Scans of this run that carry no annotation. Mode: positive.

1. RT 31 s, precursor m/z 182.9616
Dominant, > 50 %: 113.964
Major, 15–50 %: 131.974 / 141.958
Minor, 4–15 %: 90.948 / 142.035 / 159.969

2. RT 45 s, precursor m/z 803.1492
Dominant, > 50 %: 423.081
Major, 15–50 %: 363.060
Minor, 4–15 %: 158.998 / 170.995 / 261.027 / 321.049 / 371.204 / 381.069 / 483.104 / 521.062 / 578.140 / 641.099 / 699.958

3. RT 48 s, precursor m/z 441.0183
Dominant, > 50 %: 190.986 / 208.997 / 288.986 / 306.997
Major, 15–50 %: 172.976
Minor, 4–15 %: 100.992 / 128.987 / 144.982 / 146.997 / 154.966 / 165.008 / 244.996 / 270.976 / 305.086

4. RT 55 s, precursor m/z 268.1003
Dominant, > 50 %: 136.062 / 152.057
Minor, 4–15 %: 236.092

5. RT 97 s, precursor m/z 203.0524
Dominant, > 50 %: 203.052
Minor, 4–15 %: 84.960 / 95.086 / 105.070 / 107.085 / 109.102 / 113.964 / 117.980 / 119.086 / 128.951 / 130.966 / 147.117 / 148.977 / 161.132 / 161.945 / 162.007
Trace, ≤ 4 %: 81.071 / 107.951 / 114.956 / 133.974 / 143.997 / 161.969

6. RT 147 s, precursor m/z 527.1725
Dominant, > 50 %: 283.079
Major, 15–50 %: 163.036 / 267.084 / 365.107
Minor, 4–15 %: 217.048 / 221.079 / 249.074 / 265.068

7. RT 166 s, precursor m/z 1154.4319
Dominant, > 50 %: 209.081
Major, 15–50 %: 177.054 / 191.070
Minor, 4–15 %: 149.060 / 195.065

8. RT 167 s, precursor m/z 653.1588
Dominant, > 50 %: 219.017 / 261.028 / 279.038 / 321.049 / 607.154
Major, 15–50 %: 158.996 / 185.012 / 237.028 / 265.039 / 307.051 / 363.060 / 385.081 / 445.101 / 469.102
Minor, 4–15 %: 98.976 / 201.008 / 251.023 / 283.049 / 379.101 / 487.113 / 511.112 / 571.132

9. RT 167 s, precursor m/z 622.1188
Dominant, > 50 %: 209.081 / 307.998 / 410.029
Major, 15–50 %: 177.054 / 191.070 / 235.976 / 263.972 / 275.992 / 277.001 / 396.035
Minor, 4–15 %: 149.060 / 185.961 / 195.065 / 215.972 / 234.991 / 266.995 / 311.990 / 322.014 / 334.013 / 340.024 / 378.025 / 622.115

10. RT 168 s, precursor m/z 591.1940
Dominant, > 50 %: 591.189
Minor, 4–15 %: 217.047 / 347.095 / 365.105
Trace, ≤ 4 %: 169.027 / 203.053 / 240.099 / 267.083 / 305.086 / 429.134 / 435.430 / 515.172

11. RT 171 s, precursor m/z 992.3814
Dominant, > 50 %: 209.081
Major, 15–50 %: 177.055
Minor, 4–15 %: 76.055 / 108.990 / 149.823 / 191.070 / 195.065 / 221.269 / 237.983 / 471.244 / 649.616 / 673.857

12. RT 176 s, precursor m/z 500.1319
Dominant, > 50 %: 179.048 / 193.049
Major, 15–50 %: 76.022 / 162.022 / 175.039 / 233.059 / 308.090
Minor, 4–15 %: 116.017 / 130.050 / 144.012 / 147.044

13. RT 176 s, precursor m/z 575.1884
Dominant, > 50 %: 413.142
Major, 15–50 %: 217.047 / 361.089
Minor, 4–15 %: 251.089 / 327.143 / 531.205

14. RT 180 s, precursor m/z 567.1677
Dominant, > 50 %: 293.063
Major, 15–50 %: 261.037 / 297.094
Minor, 4–15 %: 195.065 / 275.052

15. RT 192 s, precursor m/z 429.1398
Dominant, > 50 %: 163.075 / 411.126 / 429.137
Minor, 4–15 %: 91.055 / 119.086 / 135.080 / 233.078 / 251.089

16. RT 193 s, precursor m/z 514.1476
Dominant, > 50 %: 179.048 / 207.065
Major, 15–50 %: 76.022 / 147.044 / 162.022 / 175.039 / 193.049 / 233.059 / 308.091
Minor, 4–15 %: 85.029 / 127.040 / 144.012 / 165.055 / 213.127 / 231.138 / 248.137 / 290.100

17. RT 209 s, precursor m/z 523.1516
Dominant, > 50 %: 273.071
Major, 15–50 %: 251.027 / 255.060 / 283.053
Minor, 4–15 %: 169.024 / 211.034 / 241.045 / 243.061 / 313.063 / 475.132 / 505.141 / 523.150

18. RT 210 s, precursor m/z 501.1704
Dominant, > 50 %: 273.071
Minor, 4–15 %: 211.034 / 241.044 / 255.060

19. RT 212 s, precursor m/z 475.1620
Dominant, > 50 %: 231.063
Major, 15–50 %: 199.037 / 249.073
Minor, 4–15 %: 163.039 / 195.065 / 363.090

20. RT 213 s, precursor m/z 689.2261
Dominant, > 50 %: 451.143
Major, 15–50 %: 625.175 / 657.201
Minor, 4–15 %: 265.109 / 327.160 / 387.181 / 391.124

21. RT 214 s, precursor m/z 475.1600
Dominant, > 50 %: 231.063
Major, 15–50 %: 163.039 / 199.036 / 249.073
Minor, 4–15 %: 151.039 / 313.070

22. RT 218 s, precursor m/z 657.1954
Dominant, > 50 %: 451.143
Major, 15–50 %: 177.055 / 387.182 / 625.174
Minor, 4–15 %: 163.040 / 178.059 / 265.110 / 297.098 / 657.202

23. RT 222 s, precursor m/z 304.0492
Dominant, > 50 %: 205.017
Major, 15–50 %: 177.023 / 187.007 / 195.033 / 223.028 / 231.063 / 237.043 / 249.007 / 263.088 / 267.018 / 281.033
Minor, 4–15 %: 138.063 / 199.037 / 208.883 / 226.893 / 237.909 / 239.905 / 253.039 / 255.054 / 257.034 / 263.023 / 269.033

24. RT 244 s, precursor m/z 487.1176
Dominant, > 50 %: 219.026 / 263.052 / 281.063 / 487.117
Major, 15–50 %: 231.026 / 249.037
Minor, 4–15 %: 85.029 / 203.031 / 207.064 / 235.057 / 251.052 / 262.045 / 280.055 / 455.087

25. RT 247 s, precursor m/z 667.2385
Dominant, > 50 %: 667.233
Major, 15–50 %: 440.144
Minor, 4–15 %: 89.061 / 191.070 / 285.781 / 412.478 / 425.120

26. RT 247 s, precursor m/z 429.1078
Dominant, > 50 %: 175.039 / 191.070 / 205.049 / 207.065
Major, 15–50 %: 147.044 / 159.044 / 173.023 / 189.055 / 190.062 / 191.034 / 193.050 / 203.068 / 204.076 / 261.073 / 301.048 / 319.060 / 361.070 / 379.075 / 383.147 / 397.085 / 411.149 / 429.110

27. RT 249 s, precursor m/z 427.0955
Dominant, > 50 %: 161.023 / 193.050 / 203.068 / 427.095
Major, 15–50 %: 205.050 / 207.065 / 221.044 / 367.080 / 395.075
Minor, 4–15 %: 133.028 / 165.055 / 175.039 / 189.054 / 289.048 / 307.060 / 317.045 / 345.037 / 349.070 / 363.050 / 368.087 / 377.063 / 409.135

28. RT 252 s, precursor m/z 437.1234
Dominant, > 50 %: 229.047
Major, 15–50 %: 197.021 / 198.029 / 199.037 / 231.063 / 373.068 / 377.099 / 405.095 / 409.126 / 437.127
Minor, 4–15 %: 95.086 / 193.050 / 202.060 / 207.065 / 224.092 / 230.054 / 345.073

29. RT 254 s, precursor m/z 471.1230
Dominant, > 50 %: 263.052
Major, 15–50 %: 231.063 / 471.125
Minor, 4–15 %: 199.036 / 245.022 / 407.072 / 411.105 / 421.066 / 439.102 / 453.098

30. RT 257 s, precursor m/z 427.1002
Dominant, > 50 %: 189.018 / 207.029 / 221.044
Major, 15–50 %: 161.023 / 377.065
Minor, 4–15 %: 133.028 / 175.039 / 193.050 / 203.068 / 207.065 / 263.070 / 289.049 / 291.065 / 317.044 / 323.091 / 335.054 / 345.039 / 351.086 / 395.073

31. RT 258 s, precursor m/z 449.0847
Dominant, > 50 %: 207.065 / 208.068 / 243.026
Major, 15–50 %: 175.039 / 176.042 / 193.050 / 194.053 / 336.094 / 364.090 / 405.095
Minor, 4–15 %: 147.044 / 148.047 / 165.055 / 229.047 / 276.074 / 304.069 / 308.100 / 322.078 / 332.063 / 382.100 / 396.115 / 449.085

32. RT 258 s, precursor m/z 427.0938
Dominant, > 50 %: 161.060 / 221.081
Major, 15–50 %: 133.065 / 189.054 / 207.029 / 207.065 / 221.046
Minor, 4–15 %: 105.070 / 161.023 / 189.018 / 193.050 / 193.086 / 203.068 / 377.062

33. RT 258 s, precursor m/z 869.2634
Dominant, > 50 %: 229.047 / 405.093 / 437.120 / 455.131
Major, 15–50 %: 197.021 / 231.064 / 373.067
Minor, 4–15 %: 79.054 / 116.036 / 120.081 / 198.029 / 199.036 / 377.100 / 380.323 / 409.126 / 423.103 / 623.584

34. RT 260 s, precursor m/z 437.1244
Dominant, > 50 %: 229.047
Major, 15–50 %: 197.021 / 198.029 / 231.063 / 373.068 / 377.100 / 405.095 / 437.120
Minor, 4–15 %: 199.037 / 202.060 / 207.066 / 230.055 / 345.073 / 393.094 / 409.128 / 419.112

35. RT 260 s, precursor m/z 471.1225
Dominant, > 50 %: 233.042 / 265.068
Major, 15–50 %: 471.123
Minor, 4–15 %: 161.060 / 231.063 / 237.073 / 245.021 / 264.060 / 411.106 / 421.069 / 439.092 / 453.094

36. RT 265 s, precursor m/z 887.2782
Dominant, > 50 %: 229.047 / 437.120 / 455.131
Major, 15–50 %: 197.021 / 231.063 / 405.094
Minor, 4–15 %: 198.029 / 199.036 / 373.068 / 377.099 / 423.105

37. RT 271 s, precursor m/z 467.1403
Dominant, > 50 %: 198.029 / 229.047
Major, 15–50 %: 197.021 / 261.073 / 435.105
Minor, 4–15 %: 201.052 / 202.060 / 230.055 / 231.063 / 259.057 / 359.089 / 391.116 / 403.079 / 407.111 / 439.126

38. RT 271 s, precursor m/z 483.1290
Dominant, > 50 %: 483.127
Major, 15–50 %: 439.137 / 451.100
Minor, 4–15 %: 229.047 / 231.027 / 245.043 / 260.065 / 261.075 / 395.148 / 407.111 / 419.077
Trace, ≤ 4 %: 191.071 / 217.160 / 231.063 / 246.050 / 259.058 / 328.057 / 377.140 / 389.098 / 404.825 / 421.126 / 423.106

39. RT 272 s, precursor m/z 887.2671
Dominant, > 50 %: 231.062 / 453.115
Major, 15–50 %: 199.037 / 249.073 / 455.127
Minor, 4–15 %: 229.047 / 231.026 / 288.198 / 317.895 / 409.129 / 435.112 / 437.122 / 454.118 / 457.146 / 614.167 / 726.458 / 780.955

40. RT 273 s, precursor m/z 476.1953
Dominant, > 50 %: 207.065
Major, 15–50 %: 175.039 / 193.049 / 435.105
Minor, 4–15 %: 147.044 / 205.050 / 289.050 / 349.071 / 363.088 / 377.067 / 395.075

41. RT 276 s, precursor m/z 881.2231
Dominant, > 50 %: 409.126 / 453.115
Major, 15–50 %: 202.060 / 377.099 / 451.100
Minor, 4–15 %: 215.032 / 246.050 / 407.110 / 421.089 / 452.102

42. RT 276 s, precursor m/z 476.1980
Dominant, > 50 %: 207.065
Major, 15–50 %: 175.039 / 193.050
Minor, 4–15 %: 147.044

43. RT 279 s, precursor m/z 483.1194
Dominant, > 50 %: 131.049 / 483.126
Major, 15–50 %: 161.060 / 163.075 / 439.137 / 451.099
Minor, 4–15 %: 103.055 / 133.065 / 147.044 / 185.057 / 229.047 / 231.027 / 245.042 / 259.058 / 277.070 / 377.135 / 395.147 / 407.111 / 421.126 / 433.089
Trace, ≤ 4 %: 179.071 / 291.102

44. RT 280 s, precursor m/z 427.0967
Dominant, > 50 %: 161.023 / 193.050
Major, 15–50 %: 133.028 / 207.065 / 367.081 / 395.074
Minor, 4–15 %: 147.044 / 165.055 / 175.039 / 179.034 / 191.070 / 205.049 / 221.044 / 261.054 / 289.049 / 303.065 / 317.044 / 335.054 / 335.091 / 349.070 / 363.085 / 377.065

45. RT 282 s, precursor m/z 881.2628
Dominant, > 50 %: 229.047
Major, 15–50 %: 245.078 / 391.115 / 437.121 / 451.136 / 469.151
Minor, 4–15 %: 207.065 / 217.083 / 419.110 / 423.139

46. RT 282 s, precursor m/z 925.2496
Dominant, > 50 %: 513.137
Major, 15–50 %: 229.047 / 275.052
Minor, 4–15 %: 257.042 / 261.073 / 391.115 / 481.111 / 495.126

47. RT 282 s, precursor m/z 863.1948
Dominant, > 50 %: 229.047 / 245.021
Major, 15–50 %: 207.065 / 391.116 / 451.142 / 587.142
Minor, 4–15 %: 177.055 / 191.070 / 208.069 / 245.045 / 267.053 / 407.089 / 419.109 / 451.082 / 545.132 / 563.144 / 606.044

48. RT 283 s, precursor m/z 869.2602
Dominant, > 50 %: 229.047 / 231.063 / 249.073
Major, 15–50 %: 199.036 / 391.115 / 457.147
Minor, 4–15 %: 203.068 / 247.057

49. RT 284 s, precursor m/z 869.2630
Dominant, > 50 %: 229.047 / 231.063 / 249.073
Major, 15–50 %: 199.037 / 391.115 / 457.146
Minor, 4–15 %: 203.068 / 213.052 / 247.059

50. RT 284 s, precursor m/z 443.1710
Dominant, > 50 %: 205.050 / 235.094 / 443.168
Major, 15–50 %: 231.063
Minor, 4–15 %: 173.023 / 177.055 / 191.034 / 191.070 / 199.036 / 335.091 / 379.080 / 411.109
Trace, ≤ 4 %: 145.029

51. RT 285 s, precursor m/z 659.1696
Dominant, > 50 %: 202.060 / 407.109 / 451.099
Major, 15–50 %: 199.037 / 229.048 / 231.062 / 246.050 / 248.067 / 335.090 / 375.082 / 389.100 / 418.100 / 436.112 / 437.126 / 453.115 / 615.185 / 659.167
Minor, 4–15 %: 198.029 / 245.042 / 325.962 / 390.110 / 653.710

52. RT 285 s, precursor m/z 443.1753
Dominant, > 50 %: 235.094
Major, 15–50 %: 205.049 / 231.063 / 393.098 / 443.169
Minor, 4–15 %: 191.033 / 191.071 / 199.037 / 291.065 / 319.061 / 333.076 / 379.083

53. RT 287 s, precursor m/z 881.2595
Dominant, > 50 %: 229.047
Major, 15–50 %: 405.094 / 437.121 / 451.137 / 469.150
Minor, 4–15 %: 197.021 / 198.029 / 199.037 / 231.063 / 261.073 / 373.068 / 377.099 / 391.115 / 419.110 / 435.104

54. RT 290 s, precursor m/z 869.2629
Dominant, > 50 %: 231.063
Major, 15–50 %: 199.037 / 229.047 / 249.073
Minor, 4–15 %: 203.068 / 391.114 / 435.106

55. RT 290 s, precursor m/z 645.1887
Dominant, > 50 %: 231.063
Major, 15–50 %: 199.036 / 229.047 / 437.122
Minor, 4–15 %: 203.068 / 213.052 / 231.027 / 231.085 / 300.805 / 321.840 / 360.094 / 405.094 / 419.112 / 569.173

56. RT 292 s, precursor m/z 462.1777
Dominant, > 50 %: 207.065 / 363.086
Major, 15–50 %: 175.039 / 193.049 / 303.065 / 381.096 / 395.112
Minor, 4–15 %: 147.043 / 191.070 / 205.049 / 219.066 / 275.070 / 293.081 / 307.095 / 317.083 / 321.074 / 331.060 / 335.092 / 349.070 / 353.102 / 357.098 / 367.118

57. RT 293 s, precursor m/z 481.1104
Dominant, > 50 %: 244.034 / 481.109
Major, 15–50 %: 229.047 / 260.065
Minor, 4–15 %: 216.076 / 217.085 / 243.026 / 245.042 / 245.079 / 259.058 / 261.072 / 276.003 / 437.119 / 449.084
Trace, ≤ 4 %: 201.053 / 228.038 / 244.010 / 256.314 / 283.048 / 297.110

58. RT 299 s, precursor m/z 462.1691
Dominant, > 50 %: 207.065
Major, 15–50 %: 175.039 / 193.049
Minor, 4–15 %: 147.044 / 165.054 / 353.102

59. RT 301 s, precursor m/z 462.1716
Dominant, > 50 %: 207.065
Major, 15–50 %: 175.039 / 193.049
Minor, 4–15 %: 147.044

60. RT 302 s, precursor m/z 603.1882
Dominant, > 50 %: 191.070
Major, 15–50 %: 159.044 / 337.107 / 365.102
Minor, 4–15 %: 175.039 / 177.054 / 189.055 / 192.078 / 193.049 / 205.049 / 207.065 / 249.091 / 277.086 / 289.086 / 305.080 / 333.076 / 335.088 / 347.091 / 379.117

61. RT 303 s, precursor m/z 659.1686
Dominant, > 50 %: 659.174
Major, 15–50 %: 229.047 / 231.026 / 246.049 / 452.107 / 453.113
Minor, 4–15 %: 243.064 / 255.064 / 435.109
Trace, ≤ 4 %: 154.146 / 228.040 / 229.069 / 247.058 / 391.116 / 405.094 / 409.125 / 451.144 / 452.166 / 513.049 / 535.862 / 597.170 / 641.166

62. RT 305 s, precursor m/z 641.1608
Dominant, > 50 %: 199.037 / 231.063
Major, 15–50 %: 227.031 / 228.039 / 229.047 / 404.087 / 433.089
Minor, 4–15 %: 198.030 / 200.045 / 202.061 / 207.066 / 230.055 / 435.107 / 609.136

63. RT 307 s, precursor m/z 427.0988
Dominant, > 50 %: 161.023 / 193.049
Major, 15–50 %: 133.029 / 175.039 / 207.065 / 221.044 / 289.050 / 317.044 / 367.081 / 377.064 / 395.070
Minor, 4–15 %: 147.044 / 165.055 / 191.071 / 205.050 / 233.045 / 261.055 / 307.060 / 335.055 / 349.070 / 395.115 / 409.092

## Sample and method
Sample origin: Stachytarpheta cayennensis
Mass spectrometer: Q Exactive
Material: plant
Latitude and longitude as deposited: 21.63 N, 158.04 W
Extract: methanol-water (4:1)
Method: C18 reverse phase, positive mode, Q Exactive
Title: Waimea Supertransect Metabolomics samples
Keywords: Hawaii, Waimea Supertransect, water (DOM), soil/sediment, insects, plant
